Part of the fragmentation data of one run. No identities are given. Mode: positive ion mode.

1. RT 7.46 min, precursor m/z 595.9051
-----
99.087|561
117.097|999
175.139|632
313.197|353
361.187|372
462.271|361
477.269|426
535.312|404
562.374|457
569.379|545
-----

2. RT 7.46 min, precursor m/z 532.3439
-----
131.077|28
135.125|22
496.331|393
496.837|231
497.340|105
532.344|999
-----

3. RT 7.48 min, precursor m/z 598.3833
-----
103.047|13
117.096|24
175.137|21
361.190|20
477.272|22
535.306|13
569.378|21
569.886|23
593.357|17
598.383|999
-----

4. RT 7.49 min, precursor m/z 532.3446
-----
117.098|24
131.077|148
252.151|22
259.145|23
496.334|363
496.837|215
497.340|62
532.344|999
-----

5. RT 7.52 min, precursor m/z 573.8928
-----
103.043|876
117.097|844
133.091|561
157.111|675
175.138|592
184.949|469
371.237|721
547.363|999
549.331|525
571.395|608
-----

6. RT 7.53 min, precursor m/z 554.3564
-----
87.050|26
99.090|22
117.065|25
117.097|42
313.200|22
331.178|33
389.218|22
525.355|60
525.856|36
554.357|999
-----

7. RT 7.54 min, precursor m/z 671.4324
-----
103.080|48
131.076|232
403.233|32
435.266|36
635.425|186
635.920|164
636.424|34
671.430|999
-----

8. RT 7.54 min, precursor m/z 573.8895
-----
89.068|635
133.092|999
175.140|438
277.221|298
317.166|480
371.247|368
372.232|383
475.300|302
547.363|380
571.400|314
-----

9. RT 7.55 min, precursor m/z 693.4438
-----
103.083|47
131.077|171
132.081|49
657.433|185
657.936|97
690.413|61
691.448|46
693.444|999
-----

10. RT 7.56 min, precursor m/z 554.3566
-----
115.083|13
117.093|18
331.174|16
447.280|14
505.314|15
518.352|16
525.349|61
525.860|51
554.357|999
-----

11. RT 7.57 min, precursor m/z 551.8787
-----
117.099|440
133.106|281
175.138|355
313.203|289
389.224|799
447.257|506
505.296|320
525.353|999
525.855|331
-----

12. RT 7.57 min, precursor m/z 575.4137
-----
573.365|28
575.416|999
-----

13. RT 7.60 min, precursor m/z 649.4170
-----
87.051|25
117.095|33
131.077|114
175.141|22
613.401|92
613.907|48
614.407|57
647.405|26
647.447|36
649.416|999
-----

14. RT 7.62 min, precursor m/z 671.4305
-----
87.052|19
108.091|14
117.098|43
131.075|18
157.126|16
175.137|46
635.409|18
635.923|18
642.411|16
671.431|999
-----

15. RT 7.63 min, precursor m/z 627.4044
-----
103.045|33
117.096|63
131.074|36
175.138|38
233.178|21
317.180|19
335.191|18
591.394|99
591.893|26
627.404|999
-----

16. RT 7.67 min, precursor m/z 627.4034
-----
87.050|15
103.046|18
117.097|26
175.137|20
233.179|19
419.233|18
477.274|15
598.407|23
598.903|14
627.403|999
-----

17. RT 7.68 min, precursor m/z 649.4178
-----
103.045|20
117.096|46
157.109|17
175.136|20
233.182|28
331.214|19
347.173|17
579.332|20
637.378|20
649.417|999
-----

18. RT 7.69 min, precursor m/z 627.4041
-----
99.088|17
103.045|20
117.097|31
175.138|37
361.188|22
419.226|19
535.312|17
593.357|15
598.400|33
627.404|999
-----

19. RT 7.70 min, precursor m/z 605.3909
-----
115.082|17
117.097|41
165.095|92
166.101|14
175.139|56
233.178|20
375.203|18
433.242|25
576.389|22
605.391|999
-----

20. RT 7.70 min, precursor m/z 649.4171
-----
117.098|58
175.139|34
471.383|80
472.380|19
620.409|26
620.925|24
638.375|23
647.404|27
647.444|23
649.418|999
-----

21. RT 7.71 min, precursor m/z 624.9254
-----
103.045|81
117.097|156
157.128|73
175.138|136
535.314|110
540.003|81
593.349|96
621.420|112
622.031|999
623.031|259
-----

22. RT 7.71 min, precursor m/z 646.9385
-----
117.097|723
157.111|304
175.137|461
313.203|361
463.260|340
471.385|999
472.381|380
637.382|340
643.423|765
644.433|604
-----

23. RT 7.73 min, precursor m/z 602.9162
-----
103.045|996
115.082|564
117.097|999
165.096|996
175.138|785
233.180|435
375.199|919
433.244|925
576.385|648
599.899|445
-----

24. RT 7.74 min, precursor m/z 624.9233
-----
117.097|90
175.137|71
540.005|100
593.354|48
598.406|56
598.907|64
621.414|129
621.917|56
622.029|999
623.035|199
-----

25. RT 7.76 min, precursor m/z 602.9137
-----
87.052|473
99.086|473
103.046|457
117.098|999
165.097|489
375.204|705
433.251|383
576.392|640
576.891|400
599.907|461
-----

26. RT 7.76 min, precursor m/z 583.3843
-----
99.088|22
117.095|37
175.138|32
339.294|34
547.366|19
554.378|53
554.874|44
555.378|30
563.347|19
583.376|999
-----

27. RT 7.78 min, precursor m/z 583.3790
-----
115.081|16
117.062|16
117.096|34
175.138|28
389.217|21
447.261|18
505.300|14
554.379|41
554.874|27
583.378|999
-----

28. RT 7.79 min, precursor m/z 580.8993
-----
99.085|476
117.059|434
117.099|999
175.140|934
447.262|553
554.371|461
554.878|596
563.342|603
577.391|577
577.892|476
-----

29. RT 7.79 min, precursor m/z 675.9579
-----
103.084|325
117.097|289
131.076|999
175.138|330
233.179|221
642.435|443
642.929|790
672.431|254
672.934|269
674.419|337
-----

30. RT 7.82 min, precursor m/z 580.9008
-----
117.061|600
117.098|738
313.203|442
389.216|476
447.255|442
505.303|399
554.375|673
554.871|999
563.337|459
577.382|373
-----

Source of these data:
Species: Mus musculus
Mass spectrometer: impact
Run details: infection phase: post; treatment: Trypanosoma cruzi infection (CL+Luc); method: LC-MS C18 positive ESI, maXis Impact; time: day 14 post-infection; latitude and longitude as deposited: 32.84 N, 117.26 W; extract: 50% methanol; material: feces; health: Chagas disease (infected)
